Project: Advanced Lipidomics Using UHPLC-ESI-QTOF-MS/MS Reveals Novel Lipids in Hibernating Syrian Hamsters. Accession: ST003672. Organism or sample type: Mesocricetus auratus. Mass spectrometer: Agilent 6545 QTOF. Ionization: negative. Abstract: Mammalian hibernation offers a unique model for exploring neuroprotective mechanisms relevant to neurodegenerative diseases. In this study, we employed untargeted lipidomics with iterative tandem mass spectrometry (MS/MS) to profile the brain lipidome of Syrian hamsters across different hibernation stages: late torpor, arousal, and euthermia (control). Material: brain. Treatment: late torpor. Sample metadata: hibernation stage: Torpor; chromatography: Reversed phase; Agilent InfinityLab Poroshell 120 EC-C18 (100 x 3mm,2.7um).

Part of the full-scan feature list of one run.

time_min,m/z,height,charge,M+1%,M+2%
4.45,817.534,1.0e3,-,-,-
4.46,775.475,1.8e3,1,67,-
4.46,426.321,1.7e3,-,-,-
4.46,451.329,1.1e3,-,-,-
4.46,381.245,1.1e3,-,-,-
4.47,806.516,1.0e3,-,-,-
4.47,543.389,2.7e3,-,-,-
4.48,445.316,2.4e3,-,-,-
4.49,812.507,6.7e3,1,43,-
4.49,820.514,1.3e3,-,-,-
4.49,800.538,1.1e3,-,-,-
4.49,904.552,1.0e3,1,66,-
4.50,823.546,1.6e3,-,-,-
4.52,707.508,2.6e3,1,55,24
4.52,691.552,1.4e3,-,-,-
4.53,846.547,1.2e3,1,51,-
4.55,431.337,5.4e3,1,33,-
4.55,361.310,2.0e3,-,-,-
4.55,1062.019,1.2e3,2,95,-
4.55,821.511,1.0e3,-,-,-
4.56,822.546,3.0e3,1,43,-
4.57,369.336,2.3e3,1,27,-
4.57,806.550,2.2e3,1,54,-
4.58,397.331,4.2e3,-,-,-
4.58,469.353,2.0e3,1,38,-
4.58,399.326,9.6e2,-,-,-
4.59,543.383,6.5e3,1,36,12
4.59,606.378,2.7e3,1,45,-
4.59,629.399,1.9e3,1,40,-
4.59,579.360,1.5e3,1,49,41
4.59,657.376,1.1e3,1,44,-
4.60,792.506,1.5e3,-,-,-
4.62,816.533,2.1e3,-,-,-
4.62,798.527,1.9e3,1,57,-
4.62,804.526,1.2e3,-,-,-
4.62,822.532,1.1e3,-,-,-
4.63,517.298,1.5e3,-,-,-
4.64,521.274,3.2e3,-,-,-
4.64,394.317,1.0e3,-,-,-
4.65,818.517,3.3e3,1,50,-
4.65,571.434,1.3e3,1,47,-
4.66,569.399,1.7e3,1,41,-
4.66,349.310,1.5e3,-,-,-
4.66,632.394,9.7e2,-,-,-
4.67,460.329,4.9e3,1,25,-
4.67,802.513,3.2e3,1,55,-
4.67,889.507,1.0e3,1,60,-
4.68,742.473,1.1e3,-,-,-
4.69,800.537,1.4e3,-,-,-
4.69,840.524,1.0e3,-,-,-
4.70,848.564,3.8e3,1,49,-
4.70,824.513,1.4e3,-,-,-
4.70,741.470,1.2e3,-,-,-
4.70,746.495,1.0e3,-,-,-
4.71,475.342,6.7e3,1,36,-
4.71,581.404,6.2e3,1,36,9
4.71,397.311,3.7e3,1,33,-
4.71,915.598,2.5e3,-,-,-
4.71,521.381,1.3e3,-,-,-
4.71,930.568,1.1e3,1,67,-
4.72,784.485,2.1e3,-,-,-
4.72,757.466,1.3e3,-,-,-
4.73,807.506,1.8e3,1,61,-
4.74,917.538,4.9e3,1,56,24
4.74,479.372,3.9e3,1,31,-
4.74,457.352,1.8e3,1,28,-
4.74,997.012,1.5e3,-,-,-
4.75,759.478,1.5e3,-,-,-
4.76,414.358,3.1e3,1,35,-
4.76,800.506,1.1e3,1,80,-
4.77,705.492,1.2e3,-,-,-
4.77,901.543,2.3e3,1,61,27
4.78,411.347,3.1e3,1,37,-
4.78,903.464,1.2e3,2,72,-
4.79,269.211,1.7e3,-,-,-
4.79,361.311,1.4e3,-,-,-
4.80,765.512,1.7e3,-,-,-
4.80,866.517,1.7e3,-,-,-
4.80,899.527,1.5e3,1,58,-
4.80,795.502,1.1e3,-,-,-
4.80,800.528,1.1e3,-,-,-
4.81,703.479,1.2e3,-,-,-
4.82,791.512,1.4e3,-,-,-
4.83,440.374,3.4e3,1,28,-
4.83,768.489,2.1e3,1,57,-
4.83,850.523,1.2e3,1,59,-
4.83,867.517,1.0e3,-,-,-
4.84,750.482,2.2e3,1,40,-
4.84,830.551,1.6e3,-,-,-
4.84,872.563,1.6e3,1,46,-
4.84,772.512,1.5e3,-,-,-
4.85,936.607,2.2e3,1,53,29
4.85,794.500,1.7e3,-,-,-
4.85,549.379,1.7e3,1,43,-
4.86,743.482,1.4e3,-,-,-
4.87,427.342,3.0e3,1,27,-
4.87,519.347,2.7e3,1,39,-
4.87,419.311,1.6e3,-,-,-
4.87,757.619,1.4e3,1,36,-
4.87,745.601,1.3e3,-,-,-
